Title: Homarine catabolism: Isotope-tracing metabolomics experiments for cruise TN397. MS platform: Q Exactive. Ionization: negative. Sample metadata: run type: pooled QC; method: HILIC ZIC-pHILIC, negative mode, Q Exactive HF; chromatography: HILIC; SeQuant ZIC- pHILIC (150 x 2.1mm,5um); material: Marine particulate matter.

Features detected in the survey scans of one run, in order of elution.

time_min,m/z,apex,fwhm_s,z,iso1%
18.34,163.0618,9.5e4,8,-,-
18.34,157.0512,8.5e4,7,-,-
18.34,171.0670,7.6e4,9,-,-
18.34,263.9120,5.0e4,10,-,-
18.34,148.1123,3.9e4,18,-,-
18.36,211.9110,6.3e4,5,-,-
18.36,212.2359,4.9e4,26,-,-
18.36,98.9548,4.0e4,7,-,-
18.39,88.0029,1.2e5,206,-,-
18.39,71.0127,4.8e4,63,-,-
18.39,61.0095,4.2e4,15,-,-
18.41,237.1243,4.6e4,33,-,-
18.45,256.9467,4.0e4,47,-,-
18.47,61.0175,3.2e5,6,-,-
18.47,61.0042,7.9e4,16,-,-
18.47,98.9548,3.6e4,7,-,-
18.49,188.9539,3.5e4,29,-,-
18.55,143.0705,3.7e4,33,-,-
18.55,137.0347,3.6e4,5,-,-
18.59,199.1700,4.3e4,16,-,-
18.61,88.0393,3.9e4,9,-,-
18.64,107.0352,4.5e5,4,-,-
18.64,132.0558,2.2e5,4,-,-
18.64,145.0511,1.7e5,7,-,-
18.64,120.0557,1.4e5,4,-,-
18.64,105.0447,1.4e5,4,-,-
18.64,148.0508,1.3e5,8,-,-
18.64,122.0350,1.3e5,4,-,-
18.64,136.0507,1.2e5,4,-,-
18.64,107.0240,1.1e5,8,-,-
18.64,121.0510,1.1e5,8,-,-
18.64,134.0350,1.0e5,4,-,-
18.64,118.0400,9.8e4,9,-,-
18.64,150.0665,8.9e4,11,-,-
18.64,171.0668,6.9e4,9,-,-
18.64,159.0669,6.8e4,8,-,-
18.64,139.0504,4.0e4,7,-,-
18.66,124.0506,1.0e5,5,-,-
18.66,110.0349,1.0e5,5,-,-
18.66,72.0079,4.5e4,87,-,-
18.66,112.0394,3.8e4,7,-,-
18.72,92.0242,2.3e5,4,-,-
18.72,136.0507,1.6e5,4,-,-
18.72,163.0617,1.2e5,10,-,-
18.72,90.0087,1.1e5,10,-,-
18.72,131.0352,1.1e5,12,-,-
18.72,130.0401,9.4e4,10,-,-
18.72,108.0192,9.2e4,9,-,-
18.72,157.0511,7.1e4,10,-,-
18.72,84.0192,5.7e4,10,-,-
18.73,137.0347,5.2e4,10,-,-
18.73,138.0664,3.6e4,15,-,-
18.75,80.0107,3.8e4,8,-,-
18.75,174.9405,3.5e4,29,-,-
18.77,61.0174,3.6e5,6,-,-
18.77,116.0343,4.0e4,8,-,-
18.78,228.0697,4.7e4,92,-,-
18.80,61.0368,5.0e4,16,-,-
18.81,167.9267,3.8e4,7,-,-
18.83,138.9312,1.8e5,12,-,-
18.83,78.9579,1.4e5,12,-,-
18.83,260.8612,5.6e4,11,-,-
18.83,146.9201,4.9e4,13,-,-
18.83,139.4318,4.8e4,11,-,-
18.84,116.9275,3.5e5,83,-,-
18.84,278.8718,4.5e4,9,-,-
18.84,82.9598,4.1e4,14,-,-
18.86,152.9168,5.2e4,5,-,-
18.87,96.0556,3.7e4,16,-,-
18.89,136.9391,1.8e5,6,-,-
18.89,98.9548,1.7e5,6,-,-
18.89,100.9845,1.1e5,166,-,-
18.89,134.8937,8.1e4,7,-,-
18.89,61.0041,5.3e4,21,-,-
18.89,144.9745,3.8e4,34,-,-
19.00,61.0034,1.1e5,9,-,-
19.01,61.0270,7.1e4,29,-,-
19.06,215.0094,3.6e4,19,-,-
19.09,199.1699,3.6e4,40,-,-
19.14,174.9403,3.5e4,13,-,-
19.19,136.9391,7.7e4,11,-,-
19.19,112.0142,3.6e4,51,-,-
19.19,90.0086,3.6e4,5,-,-
19.20,107.0352,1.7e5,8,-,-
19.23,214.0807,7.6e4,14,-,-
19.23,61.0031,7.6e4,15,-,-
19.25,61.9981,9.0e4,10,-,-
19.25,61.0269,8.4e4,13,-,-
19.26,61.0175,3.6e5,4,-,-
19.28,132.0557,2.9e5,7,-,-
19.28,122.0349,1.4e5,6,-,-
19.28,148.0508,1.3e5,7,-,-
19.28,105.0447,1.3e5,6,-,-
19.28,136.0507,1.2e5,6,-,-
19.28,163.0618,9.5e4,7,-,-
19.28,118.0400,8.9e4,5,-,-
19.28,121.0397,8.4e4,6,-,-
19.28,157.0511,7.9e4,7,-,-
19.28,108.0192,5.3e4,25,-,-
19.28,211.9118,4.9e4,7,-,-
